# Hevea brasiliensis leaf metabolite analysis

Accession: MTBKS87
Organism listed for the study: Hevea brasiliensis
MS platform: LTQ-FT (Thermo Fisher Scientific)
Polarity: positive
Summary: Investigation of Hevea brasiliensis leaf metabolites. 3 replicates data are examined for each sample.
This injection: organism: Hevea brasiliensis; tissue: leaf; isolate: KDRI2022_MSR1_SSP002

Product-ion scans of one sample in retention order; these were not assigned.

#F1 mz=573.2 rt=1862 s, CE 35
185.2 = 264, 309.2 = 743, 339.2 = 278, 351.1 = 265, 381.2 = 1245, 393.2 = 1375, 411.1 = 10000, 542.3 = 404, 543.2 = 2686, 555.2 = 285

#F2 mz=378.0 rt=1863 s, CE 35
310.0 = 10000

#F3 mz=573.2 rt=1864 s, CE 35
185.0 = 255, 309.2 = 1062, 339.2 = 399, 351.2 = 290, 381.2 = 1229, 393.2 = 1451, 411.1 = 10000, 542.2 = 441, 543.2 = 2671, 558.0 = 206

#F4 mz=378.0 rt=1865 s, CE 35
310.0 = 10000

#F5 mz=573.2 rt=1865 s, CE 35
185.1 = 256, 309.1 = 741, 339.2 = 262, 351.2 = 256, 381.2 = 1112, 393.1 = 1172, 411.1 = 10000, 541.3 = 232, 542.3 = 539, 543.2 = 2708, 555.3 = 217

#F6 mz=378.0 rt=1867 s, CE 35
310.0 = 10000

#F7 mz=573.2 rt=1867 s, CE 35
185.1 = 277, 309.2 = 1110, 339.2 = 301, 351.2 = 320, 381.1 = 1116, 393.2 = 1281, 410.2 = 544, 411.2 = 10000, 541.3 = 228, 542.4 = 457, 543.2 = 2830, 544.0 = 244, 555.3 = 348

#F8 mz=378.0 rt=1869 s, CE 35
310.0 = 10000

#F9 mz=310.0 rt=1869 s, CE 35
175.0 = 347, 177.0 = 614, 202.0 = 1085, 204.0 = 1887, 208.1 = 518, 209.1 = 745, 210.1 = 331, 244.1 = 2932, 245.2 = 1005, 246.1 = 5854, 247.1 = 861, 267.9 = 5264, 280.9 = 466, 282.0 = 10000

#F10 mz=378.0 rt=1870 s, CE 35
310.0 = 10000

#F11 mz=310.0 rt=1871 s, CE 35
175.0 = 316, 177.1 = 508, 202.1 = 916, 203.9 = 2032, 208.1 = 552, 209.1 = 665, 210.1 = 284, 211.2 = 291, 244.1 = 2759, 245.1 = 757, 246.1 = 5781, 247.1 = 836, 268.0 = 5459, 282.0 = 10000

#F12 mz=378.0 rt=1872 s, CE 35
310.0 = 10000
